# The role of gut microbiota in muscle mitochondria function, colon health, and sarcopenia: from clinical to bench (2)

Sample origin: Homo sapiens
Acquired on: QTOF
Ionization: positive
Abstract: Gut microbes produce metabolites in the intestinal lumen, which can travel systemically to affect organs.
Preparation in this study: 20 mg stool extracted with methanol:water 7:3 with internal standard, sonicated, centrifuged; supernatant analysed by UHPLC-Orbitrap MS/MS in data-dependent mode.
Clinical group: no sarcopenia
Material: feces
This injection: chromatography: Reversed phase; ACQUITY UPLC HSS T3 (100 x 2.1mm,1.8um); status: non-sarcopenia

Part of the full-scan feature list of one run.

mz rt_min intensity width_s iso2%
61.5 2.63 3.1e2 5 -
285.1 2.64 1.4e3 3 -
141.1 2.64 5.4e2 28 -
141.1 2.64 5.3e2 8 -
172.1 2.64 4.7e2 2 -
225.1 2.64 4.0e2 6 -
93.1 2.64 3.9e2 16 -
243.1 2.65 5.2e2 5 -
210.1 2.65 5.0e2 4 -
113.1 2.65 4.5e2 21 -
127.0 2.65 4.3e2 9 -
69.5 2.65 4.2e2 2 -
213.1 2.65 7.4e2 15 -
227.1 2.65 3.2e2 11 -
321.1 2.66 2.1e3 3 -
336.2 2.66 8.4e2 4 -
89.1 2.66 5.6e2 3 -
232.1 2.66 4.3e2 2 -
254.2 2.67 7.5e2 5 -
195.1 2.68 8.8e2 14 -
81.1 2.68 6.4e2 9 -
139.1 2.68 5.2e2 11 -
153.1 2.69 1.1e3 4 -
151.1 2.69 8.0e2 24 -
259.9 2.69 3.5e2 11 -
116.0 2.69 3.4e2 5 -
159.0 2.70 2.1e3 1 -
295.2 2.70 1.6e3 4 -
222.2 2.70 9.8e2 4 -
87.0 2.70 5.5e2 37 -
227.1 2.70 4.1e2 5 -
74.9 2.70 3.5e2 22 -
159.1 2.71 2.0e3 2 -
128.1 2.71 1.5e3 2 -
196.1 2.71 9.6e2 3 -
142.1 2.71 6.5e2 3 -
108.0 2.71 3.2e2 9 -
239.1 2.72 5.9e2 5 -
182.1 2.72 3.0e2 4 -
359.2 2.73 3.8e2 3 -
288.2 2.73 2.8e2 2 -
215.1 2.74 1.6e3 5 -
271.1 2.74 4.3e2 5 -
254.2 2.74 3.6e2 3 -
318.2 2.74 3.0e2 3 -
265.1 2.75 1.0e3 2 -
241.1 2.75 8.6e2 3 -
260.1 2.75 6.9e2 2 -
315.2 2.75 6.7e2 5 -
167.1 2.75 4.6e2 10 -
276.1 2.75 4.4e2 2 -
223.1 2.75 4.2e2 15 -
141.1 2.75 5.2e2 4 -
264.1 2.75 4.6e2 2 -
281.1 2.75 4.5e2 4 -
111.0 2.75 4.1e2 18 -
155.1 2.75 3.9e2 21 -
85.0 2.75 3.8e2 7 -
123.1 2.75 3.8e2 7 -
278.1 2.75 3.3e2 3 -
235.1 2.75 3.1e2 12 -
77.0 2.75 2.8e2 5 -
123.0 2.76 1.1e3 4 -
195.1 2.76 9.3e2 5 -
120.1 2.76 9.3e2 4 -
137.1 2.76 9.2e2 8 -
180.1 2.76 6.9e2 4 -
267.2 2.76 5.3e2 3 -
152.0 2.76 3.2e2 2 -
85.1 2.76 2.6e2 4 -
268.1 2.77 2.0e3 3 -
265.2 2.77 1.2e3 3 -
210.1 2.77 9.4e2 2 -
253.1 2.77 8.3e2 11 -
288.1 2.77 6.9e2 3 -
290.1 2.77 6.7e2 3 -
154.0 2.77 3.6e2 3 -
84.1 2.77 3.5e2 3 -
69.5 2.77 3.0e2 3 -
181.1 2.78 2.0e3 2 -
153.1 2.78 1.3e3 4 -
167.1 2.78 6.6e2 3 -
281.1 2.78 5.9e2 3 -
185.1 2.78 4.2e2 20 -
367.1 2.79 2.0e3 3 -
169.1 2.79 9.3e2 14 -
259.2 2.79 8.6e2 2 -
200.1 2.79 5.1e2 2 -
97.1 2.79 4.6e2 11 -
127.1 2.79 4.6e2 14 -
165.1 2.79 4.2e2 22 -
301.1 2.79 3.5e2 2 -
197.1 2.80 6.8e2 25 -
81.1 2.80 5.6e2 15 -
95.1 2.80 5.2e2 23 -
237.1 2.80 5.1e2 25 -
171.1 2.80 4.7e2 20 -
71.0 2.80 4.3e2 7 -
165.1 2.80 4.0e2 19 -
83.1 2.80 3.3e2 4 -
136.1 2.80 1.9e3 3 -
345.2 2.80 7.9e2 2 -
379.1 2.80 7.1e2 2 -
143.0 2.81 1.2e3 49 -
310.1 2.81 9.7e2 3 -
389.2 2.81 7.4e2 3 -
367.2 2.81 5.3e2 4 -
318.2 2.81 5.2e2 3 -
257.0 2.82 1.5e3 62 -
130.2 2.82 1.1e3 2 -
130.2 2.84 1.8e3 3 -
363.2 2.85 1.2e3 3 -
358.2 2.85 1.2e3 2 -
302.2 2.85 6.1e2 3 -
183.1 2.85 5.3e2 4 -
317.1 2.85 4.5e2 2 -
246.2 2.85 4.5e2 2 -
295.1 2.85 3.9e2 16 -
360.2 2.86 6.0e2 4 -
293.1 2.86 5.6e2 6 -
307.2 2.87 2.1e3 3 -
221.2 2.87 1.1e3 3 -
288.2 2.87 5.1e2 4 -
197.1 2.87 4.3e2 5 -
123.0 2.87 4.2e2 10 -
200.1 2.87 3.7e2 5 -
274.2 2.88 5.4e2 4 -
247.1 2.88 5.0e2 2 -
365.2 2.89 1.7e3 3 -
83.0 2.89 8.0e2 40 -
281.1 2.89 6.6e2 6 -
506.2 2.89 4.0e2 2 -
278.2 2.89 3.6e2 6 -
339.0 2.89 3.6e2 28 -
291.2 2.90 7.9e2 3 -
316.2 2.90 6.6e2 3 -
233.1 2.91 4.8e2 3 -
259.9 2.91 3.1e2 3 -
181.0 2.92 1.5e3 117 -
303.1 2.92 9.1e2 3 -
331.2 2.92 4.9e2 4 -
525.3 2.92 3.8e2 3 -
104.1 2.93 6.3e2 2 -
241.1 2.94 5.6e2 4 -
276.1 2.94 4.3e2 2 -
403.3 2.94 3.8e2 3 -
139.1 2.94 2.8e2 4 -
263.1 2.94 1.3e3 4 -
225.1 2.94 6.9e2 7 -
541.3 2.94 6.3e2 4 -
188.1 2.94 6.0e2 8 -
269.1 2.94 4.2e2 14 -
132.1 2.94 3.4e2 11 -
199.1 2.94 3.0e2 8 -
85.1 2.94 2.7e2 5 -
190.0 2.95 1.2e3 3 -
246.0 2.95 8.5e2 3 -
267.1 2.95 8.0e2 8 -
197.1 2.95 6.8e2 3 -
114.5 2.95 4.5e2 2 -
243.1 2.95 3.5e2 3 -
167.1 2.96 7.5e2 6 -
255.1 2.96 5.7e2 26 -
274.2 2.96 4.3e2 8 -
283.1 2.96 2.7e2 4 -
297.1 2.96 2.5e2 3 -
239.1 2.97 4.8e2 13 -
127.1 2.97 4.2e2 8 -
139.1 2.98 4.3e2 4 -
141.1 2.98 4.3e2 5 -
271.1 2.98 3.0e2 4 -
339.0 2.98 2.9e2 3 -
279.2 2.98 2.9e2 2 -
197.1 2.99 6.6e2 4 -
209.1 2.99 5.3e2 22 -
196.1 2.99 5.2e2 2 -
113.1 2.99 4.7e2 7 -
91.1 2.99 4.2e2 28 -
97.1 2.99 3.9e2 9 -
174.1 2.99 7.0e2 2 -
156.1 2.99 5.4e2 4 -
111.1 2.99 3.3e2 12 -
167.1 3.00 1.2e3 5 -
273.2 3.00 1.0e3 3 -
209.1 3.00 7.5e2 10 -
175.0 3.00 5.9e2 9 -
137.1 3.00 3.3e2 12 -
160.1 3.00 3.2e2 8 -
304.2 3.00 3.1e2 3 -
269.1 3.01 1.4e3 3 -
113.1 3.01 1.3e3 2 -
449.2 3.01 4.4e2 2 -
411.2 3.02 1.7e3 2 -
195.1 3.02 1.1e3 7 -
235.1 3.02 5.7e2 5 -
191.1 3.02 4.9e2 8 -
393.2 3.02 4.0e2 3 -
145.0 3.02 3.0e2 3 -
114.0 3.03 4.6e2 7 -
283.1 3.03 4.4e2 3 -
311.1 3.03 3.8e2 20 -
111.1 3.03 3.4e2 16 -
95.1 3.04 1.1e3 4 -
217.2 3.04 1.0e3 3 -
207.1 3.04 7.8e2 8 -
141.1 3.04 4.1e2 3 -
305.0 3.04 3.2e2 2 -
179.1 3.04 2.8e2 5 -
223.0 3.04 1.5e3 3 -
229.1 3.04 9.4e2 4 -
227.1 3.04 9.1e2 10 -
373.2 3.04 6.3e2 3 -
264.1 3.04 5.9e2 3 -
146.1 3.04 5.1e2 9 -
569.3 3.04 4.1e2 4 -
85.0 3.04 2.8e2 6 -
157.0 3.05 1.9e3 2 -
402.2 3.05 9.6e2 2 -
229.1 3.06 1.9e3 3 -
407.2 3.06 7.2e2 3 -
81.1 3.06 5.7e2 16 -
141.0 3.06 4.7e2 26 -
94.0 3.06 4.3e2 16 -
247.2 3.07 7.9e2 3 -
309.1 3.07 4.7e2 24 -
203.1 3.07 3.6e2 3 -
123.0 3.07 2.9e2 12 -
371.2 3.08 1.9e3 3 -
409.2 3.08 1.6e3 3 -
446.2 3.08 1.2e3 3 -
194.2 3.08 7.0e2 3 -
214.1 3.08 6.9e2 3 -
285.0 3.08 4.3e2 3 -
71.0 3.08 3.6e2 5 -
239.1 3.08 3.3e2 13 -
127.0 3.09 1.6e3 3 -
539.3 3.09 6.3e2 3 -
237.1 3.09 4.8e2 17 -
243.1 3.09 4.7e2 7 -
275.1 3.09 3.6e2 2 -
167.1 3.09 1.1e3 3 -
267.1 3.09 1.0e3 17 -
227.1 3.09 9.0e2 2 -
181.1 3.09 7.1e2 10 -
199.1 3.09 5.4e2 3 -
168.0 3.09 5.2e2 3 -
202.0 3.09 4.9e2 2 -
149.1 3.09 3.8e2 13 -
217.1 3.09 3.8e2 2 -
135.1 3.09 2.7e2 5 -
279.2 3.10 1.2e3 4 -
213.1 3.10 7.3e2 26 -
103.1 3.10 6.1e2 2 -
120.1 3.10 5.8e2 2 -
141.1 3.10 5.4e2 4 -
71.0 3.10 4.3e2 18 -
108.0 3.10 3.2e2 16 -
223.1 3.11 7.6e2 18 -
77.0 3.11 7.5e2 3 -
138.1 3.11 7.2e2 3 -
93.1 3.11 6.1e2 21 -
79.1 3.11 4.1e2 21 -
155.1 3.11 3.9e2 11 -
139.1 3.11 3.9e2 9 -
72.0 3.11 2.8e2 6 -
91.0 3.12 5.4e2 5 -
215.1 3.12 5.1e2 5 -
251.1 3.12 4.9e2 18 -
260.1 3.13 5.7e2 3 -
514.3 3.13 4.1e2 3 -
330.2 3.13 3.9e2 6 -
289.9 3.13 3.2e2 4 -
74.9 3.13 3.1e2 3 -
193.1 3.13 2.7e2 5 -
238.1 3.14 1.6e3 3 -
109.1 3.14 6.6e2 24 -
197.1 3.14 5.0e2 11 -
107.1 3.14 4.8e2 22 -
365.2 3.14 4.8e2 2 -
83.0 3.14 2.7e2 5 -
271.1 3.14 2.5e2 3 -
387.2 3.14 1.2e3 3 -
265.1 3.14 1.2e3 18 -
183.1 3.14 1.1e3 16 -
215.1 3.14 7.0e2 9 -
137.1 3.14 4.4e2 10 -
191.1 3.14 3.9e2 12 -
225.1 3.15 1.4e3 13 -
167.1 3.15 1.3e3 4 -
356.2 3.15 6.2e2 3 -
237.2 3.15 4.5e2 2 -
260.1 3.15 3.6e2 3 -
244.1 3.16 9.2e2 3 -
153.1 3.16 8.3e2 13 -
95.0 3.16 7.3e2 26 -
81.0 3.16 6.9e2 7 -
399.1 3.16 4.6e2 2 -
131.9 3.16 4.5e2 10 -
91.1 3.16 4.0e2 5 -
145.0 3.16 3.0e2 7 -
231.1 3.17 1.6e3 3 -
377.1 3.17 1.1e3 2 -
187.1 3.17 8.5e2 27 -
158.1 3.17 7.5e2 3 -
354.1 3.17 6.5e2 7 -
258.2 3.17 5.0e2 3 -
130.1 3.17 4.0e2 10 -
85.1 3.17 3.9e2 10 -
252.1 3.18 1.8e3 3 -
302.2 3.18 4.4e2 7 -
455.2 3.19 2.2e3 3 -
493.2 3.19 1.5e3 3 -
266.2 3.19 9.0e2 4 -
107.1 3.19 3.9e2 20 -
201.2 3.19 1.4e3 3 -
516.3 3.19 7.0e2 2 -
521.3 3.19 5.2e2 2 -
127.1 3.19 4.3e2 11 -
281.1 3.19 3.2e2 8 -
279.2 3.20 7.2e2 4 -
253.1 3.20 5.0e2 17 -
85.1 3.20 4.3e2 5 -
327.1 3.21 6.3e2 3 -
169.1 3.21 4.7e2 22 -
241.1 3.21 3.2e2 5 -
207.1 3.22 1.6e3 11 -
340.3 3.22 1.3e3 3 -
269.1 3.22 6.5e2 7 -
579.2 3.22 4.0e2 4 -
309.2 3.22 4.0e2 3 -
316.2 3.22 3.3e2 5 -
111.1 3.22 3.1e2 9 -
225.1 3.23 1.4e3 6 -
362.2 3.23 4.9e2 3 -
325.1 3.23 2.8e2 3 -
357.2 3.24 9.6e2 3 -
446.3 3.24 9.5e2 3 -
451.2 3.24 7.9e2 2 -
81.1 3.24 7.7e2 4 -
313.2 3.24 4.2e2 3 -
303.2 3.24 3.2e2 4 -
453.2 3.24 2.1e3 2 -
269.2 3.24 1.6e3 3 -
415.3 3.24 1.6e3 2 -
431.1 3.24 9.8e2 3 -
165.1 3.24 8.2e2 18 -
145.1 3.24 5.7e2 5 -
137.1 3.24 4.5e2 4 -
71.0 3.24 4.3e2 11 -
84.1 3.24 2.4e2 4 -
211.1 3.25 8.4e2 18 -
283.1 3.25 6.2e2 6 -
132.0 3.25 4.8e2 12 -
127.1 3.25 4.8e2 3 -
97.1 3.25 4.1e2 11 -
241.1 3.25 3.7e2 3 -
241.1 3.25 3.6e2 2 -
137.0 3.25 3.3e2 20 -
243.1 3.25 3.1e2 4 -
167.1 3.26 1.4e3 4 -
209.1 3.26 1.1e3 14 -
249.1 3.26 5.5e2 17 -
239.1 3.26 3.7e2 3 -
359.2 3.26 3.5e2 2 -
409.1 3.27 1.1e3 2 -
418.1 3.27 7.9e2 2 -
274.1 3.27 7.5e2 4 -
141.1 3.27 4.2e2 6 -
239.1 3.27 4.1e2 9 -
281.1 3.27 3.9e2 2 -
283.2 3.27 3.0e2 4 -
282.2 3.29 6.4e2 2 -
332.2 3.29 5.3e2 4 -
177.9 3.30 4.0e2 8 -
560.3 3.33 1.2e3 2 -
477.2 3.33 1.1e3 3 -
472.3 3.33 1.0e3 3 -
565.3 3.33 9.3e2 2 -
382.2 3.33 9.3e2 2 -
273.1 3.33 3.7e2 2 -
339.0 3.33 3.3e2 23 -
657.3 3.33 2.5e2 4 -
499.3 3.34 1.5e3 3 -
94.0 3.34 3.6e2 50 -
71.0 3.34 3.3e2 9 -
72.0 3.34 2.7e2 7 -
120.1 3.35 3.9e2 3 -
279.2 3.36 1.5e3 3 -
359.2 3.36 4.6e2 3 -
282.1 3.36 3.8e2 2 -
131.9 3.36 3.8e2 7 -
141.0 3.36 3.5e2 3 -
346.2 3.37 2.0e3 3 -
192.1 3.37 6.0e2 2 -
332.2 3.37 3.8e2 2 -
347.1 3.38 2.1e3 3 -
495.2 3.38 4.9e2 2 -
175.0 3.38 4.8e2 41 -
369.1 3.38 4.7e2 8 -
323.1 3.38 2.7e2 4 -
